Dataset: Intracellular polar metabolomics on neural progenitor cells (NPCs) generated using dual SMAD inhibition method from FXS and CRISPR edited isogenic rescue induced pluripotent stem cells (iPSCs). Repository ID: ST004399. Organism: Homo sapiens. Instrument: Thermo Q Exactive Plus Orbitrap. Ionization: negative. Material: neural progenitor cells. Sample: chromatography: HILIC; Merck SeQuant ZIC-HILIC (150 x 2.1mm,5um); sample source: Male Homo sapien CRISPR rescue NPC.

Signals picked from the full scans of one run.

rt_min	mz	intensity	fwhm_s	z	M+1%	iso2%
9.19	227.068	1.1e5	4	-	-	-
9.19	342.956	1.0e5	11	-	-	-
9.19	224.093	1.0e5	35	-	-	-
9.19	208.061	8.8e4	46	-	-	-
9.20	402.923	1.8e5	14	-	-	-
9.22	83.012	7.9e5	64	-	-	-
9.22	80.964	5.9e5	13	-	-	-
9.22	390.982	1.3e5	20	1	14	-
9.22	372.971	1.2e5	17	1	14	-
9.22	112.011	1.0e5	20	-	-	-
9.22	409.043	9.5e4	9	-	-	-
9.22	117.054	9.2e4	24	-	-	-
9.24	146.016	1.0e6	6	-	-	-
9.24	88.011	2.0e5	29	-	-	-
9.24	122.975	1.7e5	16	-	-	-
9.24	94.976	1.3e5	7	-	-	-
9.24	116.927	1.2e5	6	-	-	-
9.24	284.974	1.1e5	11	-	-	-
9.24	81.033	9.5e4	29	-	-	-
9.24	164.071	9.4e4	17	-	-	-
9.26	442.963	1.9e5	8	1	26	9
9.26	232.924	1.8e5	9	-	-	-
9.26	145.007	1.6e5	9	-	-	-
9.26	174.954	1.0e5	9	-	-	-
9.29	74.992	4.0e5	63	-	-	-
9.29	173.957	1.9e5	28	-	-	-
9.29	123.901	9.4e4	11	-	-	-
9.31	229.083	2.3e5	12	-	-	-
9.31	237.091	1.7e5	35	-	-	-
9.31	171.040	1.4e5	14	-	-	-
9.31	103.027	1.3e5	9	-	-	-
9.31	101.027	1.2e5	7	-	-	-
9.31	94.992	1.2e5	37	-	-	-
9.31	137.071	9.9e4	29	-	-	-
9.31	195.077	9.2e4	26	-	-	-
9.36	217.989	7.9e5	7	-	-	-
9.36	135.970	1.4e5	38	-	-	-
9.36	178.050	1.1e5	93	-	-	-
9.36	161.993	1.1e5	9	-	-	-
9.36	195.050	9.5e4	9	-	-	-
9.36	355.933	9.4e4	6	-	-	-
9.36	347.040	9.4e4	12	-	-	-
9.36	176.057	8.8e4	10	-	-	-
9.36	295.967	3.8e5	6	-	-	-
9.36	340.998	2.6e5	6	1	14	-
9.36	303.013	1.5e5	8	-	-	-
9.36	233.077	1.2e5	14	-	-	-
9.36	530.173	1.0e5	10	1	22	-
9.38	167.996	7.8e5	10	-	-	-
9.38	146.071	1.8e5	7	-	-	-
9.38	193.035	1.8e5	23	-	-	-
9.38	140.016	1.7e5	9	-	-	-
9.38	116.024	1.4e5	7	-	-	-
9.38	163.024	1.3e5	7	-	-	-
9.38	306.989	1.0e5	10	-	-	-
9.38	183.066	9.4e4	11	-	-	-
9.38	467.091	9.2e4	7	1	17	-
9.39	279.945	1.0e5	11	-	-	-
9.41	234.913	3.7e5	8	-	-	-
9.41	297.956	3.0e5	9	-	-	-
9.41	252.924	2.5e5	9	-	-	-
9.41	312.891	1.7e5	4	-	-	-
9.41	421.039	1.6e5	5	-	-	-
9.41	284.947	1.3e5	4	-	-	-
9.41	141.008	1.1e5	10	-	-	-
9.41	173.082	1.1e5	9	-	-	-
9.41	132.019	9.7e4	6	-	-	-
9.41	212.093	9.5e4	6	-	-	-
9.41	181.061	8.9e4	7	-	-	-
9.41	330.953	1.9e5	4	-	-	-
9.45	135.944	7.3e5	6	-	-	-
9.45	98.972	4.2e5	6	-	-	-
9.45	103.002	3.8e5	14	-	-	-
9.45	314.880	3.7e5	9	-	-	-
9.45	152.001	3.5e5	20	-	-	-
9.45	326.989	3.1e5	6	-	-	-
9.45	134.051	3.0e5	27	-	-	-
9.45	489.994	2.6e5	6	1	14	-
9.45	106.980	2.3e5	36	-	-	-
9.45	136.032	1.7e5	10	-	-	-
9.45	259.971	1.5e5	11	-	-	-
9.45	166.017	1.5e5	23	-	-	-
9.45	296.869	1.4e5	9	-	-	-
9.45	288.997	1.3e5	6	-	-	-
9.45	157.030	9.2e4	16	-	-	-
9.45	134.031	8.9e4	9	-	-	-
9.48	219.978	7.2e5	11	1	2	-
9.48	196.894	2.4e5	10	-	-	-
9.48	377.922	1.6e5	8	-	-	-
9.48	335.966	1.5e5	10	-	-	-
9.48	287.995	1.5e5	8	-	-	-
9.48	423.161	1.3e5	26	-	-	-
9.48	152.985	1.3e5	6	-	-	-
9.48	139.006	1.2e5	11	-	-	-
9.48	149.071	1.1e5	10	-	-	-
9.48	110.974	1.1e5	7	-	-	-
9.48	131.038	8.9e4	6	-	-	-
9.50	91.029	6.0e5	9	-	-	-
9.50	137.939	5.3e5	29	-	-	-
9.50	96.976	3.8e5	13	-	-	-
9.50	134.041	3.4e5	27	-	-	-
9.50	457.888	1.8e5	10	-	-	-
9.50	136.961	1.2e5	7	-	-	-
9.50	323.029	1.1e5	9	-	-	-
9.50	157.086	9.7e4	6	-	-	-
9.50	230.104	9.1e4	4	-	-	-
9.50	335.879	8.9e4	24	-	-	-
9.51	531.919	9.0e4	9	-	-	-
9.53	136.948	6.6e5	23	-	-	-
9.53	112.050	6.5e5	44	-	-	-
9.53	216.928	6.0e5	14	-	-	-
9.53	72.992	2.9e5	6	-	-	-
9.53	78.935	2.3e5	13	-	-	-
9.53	119.024	2.0e5	4	-	-	-
9.53	157.013	1.7e5	24	-	-	-
9.53	308.058	1.6e5	15	-	-	-
9.53	280.036	1.6e5	10	-	-	-
9.53	433.943	1.1e5	10	-	-	-
9.53	158.071	1.1e5	11	-	-	-
9.53	175.946	1.0e5	13	-	-	-
9.53	153.066	9.5e4	7	-	-	-
9.53	412.882	9.5e4	17	-	-	-
9.55	129.031	1.0e6	23	-	-	-
9.55	196.950	5.6e5	13	-	-	-
9.55	80.962	5.0e5	17	-	-	-
9.55	178.939	4.4e5	11	-	-	-
9.55	356.999	2.7e5	11	1	6	-
9.55	211.011	1.2e5	9	-	-	-
9.55	170.081	1.1e5	20	-	-	-
9.55	237.902	9.8e4	10	-	-	-
9.55	232.893	9.4e4	7	-	-	-
9.57	512.823	1.0e6	10	1	7	4
9.57	133.007	6.2e5	7	-	-	-
9.57	333.059	4.6e5	15	1	15	2
9.57	364.066	3.3e5	11	1	7	-
9.57	216.915	2.8e5	13	-	-	-
9.57	95.013	2.8e5	258	-	-	-
9.57	314.905	2.5e5	15	-	-	-
9.57	133.021	2.5e5	14	-	-	-
9.57	198.917	2.2e5	11	-	-	-
9.57	78.980	2.2e5	19	-	-	-
9.57	316.869	1.8e5	11	-	-	-
9.57	390.900	1.8e5	16	-	-	-
9.57	314.893	1.3e5	12	1	13	12
9.57	127.003	1.1e5	31	-	-	-
9.57	212.003	1.0e5	10	-	-	-
9.57	156.066	9.8e4	19	-	-	-
9.57	165.055	8.9e4	6	-	-	-
9.58	412.870	2.1e5	18	1	14	7
9.60	134.036	2.9e5	4	-	-	-
9.60	118.950	1.9e5	23	-	-	-
9.60	610.800	1.4e5	13	-	-	-
9.60	204.088	1.1e5	6	-	-	-
9.60	275.022	4.2e5	9	1	16	-
9.62	96.965	6.8e5	7	-	-	-
9.62	72.992	6.1e5	11	-	-	-
9.62	238.977	3.3e5	10	-	-	-
9.62	319.037	3.1e5	7	1	4	-
9.62	97.039	1.4e5	7	-	-	-
9.62	97.181	1.2e5	16	-	-	-
9.62	136.961	1.1e5	11	-	-	-
9.62	185.092	1.1e5	7	-	-	-
9.62	274.025	1.1e5	9	-	-	-
9.64	82.040	4.5e5	7	-	-	-
9.64	96.958	3.0e5	9	-	-	-
9.64	90.026	2.3e5	26	-	-	-
9.64	230.991	1.6e5	11	-	-	-
9.64	137.071	1.1e5	9	-	-	-
9.64	176.943	1.1e5	11	-	-	-
9.64	139.002	1.0e5	19	-	-	-
9.67	133.019	5.4e5	9	-	-	-
9.67	317.058	5.1e5	9	1	8	3
9.67	132.998	3.2e5	10	-	-	-
9.67	133.063	2.4e5	6	-	-	-
9.67	290.982	1.8e5	9	-	-	-
9.67	78.951	1.6e5	16	-	-	-
9.67	134.060	1.1e5	6	-	-	-
9.67	150.979	9.6e4	13	-	-	-
9.67	308.992	1.6e5	9	1	6	-
9.69	96.976	4.0e5	10	-	-	-
9.69	462.048	2.8e5	13	1	27	-
9.69	229.522	2.1e5	11	-	-	-
9.69	165.018	1.2e5	13	-	-	-
9.70	386.969	9.9e4	7	1	15	-
9.72	461.056	3.4e5	14	-	-	-
9.74	92.024	9.6e5	6	-	-	-
9.74	94.029	9.5e5	86	-	-	-
9.74	134.035	8.9e5	6	-	-	-
9.74	136.050	7.9e5	6	-	-	-
9.74	80.964	6.7e5	43	-	-	-
9.74	73.028	6.3e5	106	-	-	-
9.74	108.019	6.2e5	6	-	-	-
9.74	175.062	5.3e5	6	-	-	-
9.74	124.050	4.7e5	6	-	-	-
9.74	95.024	4.7e5	6	-	-	-
9.74	93.008	4.5e5	6	-	-	-
9.74	110.035	4.3e5	6	-	-	-
9.74	162.066	4.1e5	6	-	-	-
9.74	189.077	4.0e5	6	-	-	-
9.74	172.062	3.9e5	6	-	-	-
